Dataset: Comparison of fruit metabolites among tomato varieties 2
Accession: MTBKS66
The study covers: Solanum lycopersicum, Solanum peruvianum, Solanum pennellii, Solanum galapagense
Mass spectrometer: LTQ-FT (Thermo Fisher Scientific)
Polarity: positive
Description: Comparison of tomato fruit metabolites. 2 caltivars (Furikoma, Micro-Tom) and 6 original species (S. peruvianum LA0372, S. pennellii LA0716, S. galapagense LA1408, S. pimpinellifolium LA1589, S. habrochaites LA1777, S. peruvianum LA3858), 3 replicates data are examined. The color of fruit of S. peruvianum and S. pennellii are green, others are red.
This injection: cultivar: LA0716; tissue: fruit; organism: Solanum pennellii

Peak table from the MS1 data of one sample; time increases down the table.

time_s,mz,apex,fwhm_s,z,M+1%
1195,1117.583,6.0e4,6,-,-
1195,490.345,3.0e4,8,-,-
1199,534.282,3.6e4,18,-,-
1199,553.781,2.5e4,9,-,-
1202,563.790,8.4e4,7,-,-
1202,459.757,4.0e4,9,-,-
1204,445.256,1.1e5,8,-,-
1204,1050.482,3.3e4,12,1,96
1206,888.511,1.8e5,8,1,32
1206,595.401,1.6e5,7,-,-
1206,1221.347,1.5e5,7,1,59
1206,457.154,1.3e5,7,-,-
1206,295.104,1.2e5,7,-,-
1206,459.761,1.1e5,10,-,-
1206,701.716,7.3e4,5,-,-
1206,701.370,7.2e4,8,-,-
1206,432.342,3.5e4,10,-,-
1206,810.894,2.8e4,14,-,-
1208,918.521,1.8e5,8,1,28
1208,611.183,1.4e5,10,1,31
1208,444.752,8.7e4,14,-,-
1208,218.103,5.5e4,10,-,-
1208,612.144,4.4e4,7,-,-
1208,611.121,4.2e4,9,-,-
1209,594.379,3.5e4,9,-,-
1213,517.783,8.0e4,10,-,-
1213,339.109,3.8e4,7,-,-
1214,1048.542,1.0e5,5,1,37
1214,592.387,9.6e4,7,-,-
1214,326.182,7.1e4,7,-,-
1214,524.773,6.5e4,9,-,-
1214,369.119,5.5e4,7,-,-
1214,1034.524,2.7e4,7,-,-
1214,1101.708,2.3e4,16,-,-
1216,380.034,9.3e4,23,-,-
1216,811.424,6.4e4,12,-,-
1216,378.032,4.7e4,44,-,-
1216,563.282,3.1e4,10,-,-
1216,451.182,2.6e4,7,-,-
1216,378.040,2.4e4,16,-,-
1218,377.043,4.2e4,21,-,-
1218,376.043,2.8e4,12,-,-
1220,578.408,1.4e5,12,-,-
1220,518.285,5.0e4,10,-,-
1220,379.040,4.5e4,21,-,-
1220,464.208,3.4e4,7,-,-
1220,249.207,3.3e4,21,-,-
1220,266.233,2.8e4,16,-,-
1223,1032.554,5.5e4,7,-,-
1225,337.187,1.6e5,7,-,-
1225,562.290,1.0e5,7,-,-
1225,142.098,7.8e4,13,-,-
1225,376.047,1.3e4,14,-,-
1227,810.423,1.6e5,23,-,-
1227,569.792,8.0e4,13,-,-
1227,487.169,2.3e4,13,-,-
1230,563.296,7.7e4,11,-,-
1230,562.275,6.6e4,15,-,-
1230,295.103,6.3e4,14,-,-
1230,534.283,2.4e4,7,-,-
1232,1051.543,9.4e4,7,-,-
1232,756.466,5.7e4,11,-,-
1232,620.221,4.7e4,13,-,-
1234,720.383,1.3e5,7,-,-
1234,902.528,1.3e5,6,-,-
1234,1034.519,8.5e4,6,-,-
1234,325.114,4.6e4,30,-,-
1236,1080.588,1.5e5,7,2,74
1240,555.773,1.3e5,11,-,-
1240,489.774,8.3e4,7,-,-
1240,669.413,7.2e4,15,-,-
1240,650.399,5.4e4,15,-,-
1241,744.044,1.8e5,7,3,68
1241,740.710,1.8e5,9,-,-
1241,555.272,1.1e5,15,-,-
1241,664.380,1.0e5,6,-,-
1241,636.398,9.7e4,6,-,-
1243,474.363,1.8e5,8,-,-
1243,564.292,7.5e4,8,-,-
1243,492.374,5.4e4,12,-,-
1247,564.303,1.4e5,14,-,-
1247,976.516,6.1e4,10,-,-
1247,1126.569,4.1e4,8,-,-
1249,578.408,8.7e4,8,-,-
1249,518.285,5.4e4,8,-,-
1251,380.034,9.2e4,19,-,-
1255,1122.462,6.1e4,8,-,-
1255,505.339,5.8e4,9,-,-
1255,944.538,3.9e4,11,-,-
1257,667.374,1.4e5,8,-,-
1257,619.216,1.2e5,9,1,19
1257,481.249,1.1e5,9,-,-
1257,1124.497,1.1e5,6,-,-
1257,480.745,9.6e4,9,-,-
1257,142.098,8.1e4,29,-,-
1257,495.754,7.3e4,9,-,-
1257,562.763,5.4e4,11,-,-
1257,562.253,5.2e4,12,-,-
1257,504.325,4.8e4,9,-,-
1257,960.478,3.3e4,11,-,-
1257,562.239,1.8e4,9,-,-
1259,654.430,1.5e5,6,-,-
1259,504.333,1.0e5,13,-,-
1259,572.769,6.2e4,8,-,-
1261,574.377,1.5e5,6,-,-
1261,515.769,8.8e4,6,-,-
1263,1090.590,5.7e4,11,1,58
1265,463.125,1.6e5,7,-,-
1265,236.184,5.3e4,37,-,-
1265,249.206,2.8e4,7,-,-
1266,380.033,1.0e5,54,-,-
1268,598.808,9.3e4,13,2,63
1268,562.305,4.3e4,6,-,-
1268,579.409,1.4e4,31,-,-
1270,540.614,4.7e4,42,3,74
1270,1227.611,2.3e4,14,-,-
1270,1123.686,1.1e4,10,-,-
1272,554.782,1.0e5,7,2,54
1272,652.407,5.6e4,7,-,-
1272,563.296,4.1e4,9,-,-
1272,1359.653,2.9e4,16,1,76
1272,1101.702,2.8e4,40,1,70
1272,258.170,2.4e4,9,-,-
1272,610.274,2.1e4,35,-,-
1272,810.900,2.1e4,33,-,-
1272,554.771,1.7e4,11,-,-
1272,469.354,1.7e4,24,-,-
1274,798.468,6.2e4,9,1,39
1274,625.179,3.6e4,5,-,-
1274,903.500,2.9e4,9,1,56
1274,294.264,1.5e4,33,-,-
1276,576.381,1.1e5,8,1,23
1276,1046.560,6.3e4,5,-,-
1276,525.288,6.2e4,7,-,-
1276,1033.483,5.3e4,8,-,-
1276,590.408,2.4e4,7,-,-
1276,1033.597,1.7e4,7,-,-
1277,457.157,1.5e5,8,1,14
1277,516.765,9.2e4,7,2,39
1277,870.489,6.9e4,7,-,-
1277,414.338,5.1e4,7,-,-
1277,738.446,5.1e4,7,-,-
1277,782.471,1.9e4,22,-,-
1277,810.939,1.3e4,10,-,-
1279,142.098,7.6e4,14,-,-
1279,265.144,4.0e4,7,-,-
1281,562.796,2.3e4,15,-,-
1282,505.127,8.4e4,7,-,-
1282,444.224,8.2e4,7,-,-
1282,427.192,5.9e4,7,-,-
1282,143.118,1.5e4,42,-,-
1282,810.436,1.1e4,10,-,-
1282,444.217,1.1e4,7,-,-
1284,935.487,2.6e4,8,-,-
1286,592.385,6.7e4,19,1,34
1286,379.039,5.4e4,31,-,-
1286,1118.728,2.0e4,24,-,-
1286,182.189,1.8e4,12,-,-
1286,195.088,1.3e4,8,-,-
1286,524.762,1.3e4,16,-,-
1286,309.998,1.3e4,18,-,-
1288,1081.546,1.3e5,8,1,45
1288,1048.537,8.6e4,17,1,60
1288,507.151,7.5e4,10,-,-
1288,524.771,7.3e4,16,2,61
1288,142.098,7.1e4,8,-,-
1288,609.271,5.4e4,22,-,-
1288,377.042,4.7e4,17,-,-
1288,487.182,4.4e4,8,-,-
1288,182.190,4.1e4,10,-,-
1288,395.153,3.7e4,8,-,-
1288,553.792,3.6e4,13,-,-
1288,810.398,2.1e4,35,-,-
1290,236.184,4.5e4,12,-,-
1290,611.288,2.2e4,39,-,-
1290,562.303,1.8e4,6,-,-
1292,561.790,1.4e5,8,2,43
1292,1122.575,9.4e4,6,-,-
1292,379.039,5.8e4,15,-,-
1292,266.233,3.3e4,44,-,-
1292,249.206,3.2e4,42,-,-
1292,1048.502,1.3e4,15,1,50
1292,195.088,1.1e4,11,-,-
1294,380.028,1.9e4,28,-,-
1296,479.120,8.0e4,9,-,-
1296,351.202,3.4e4,7,-,-
1296,239.212,2.0e4,37,-,-
1296,1194.597,1.9e4,13,-,-
1296,376.046,1.5e4,28,-,-
1296,308.001,1.1e4,26,-,-
1298,757.223,7.7e4,7,-,-
1298,377.043,5.7e4,13,-,-
1298,388.234,3.5e4,7,-,-
1298,1030.531,1.7e4,17,-,-
1300,1213.596,1.1e5,7,1,47
1300,757.441,7.9e4,7,-,-
1300,142.098,7.4e4,7,-,-
1300,607.298,6.2e4,7,-,-
1300,487.168,3.3e4,9,-,-
1300,343.102,3.0e4,5,-,-
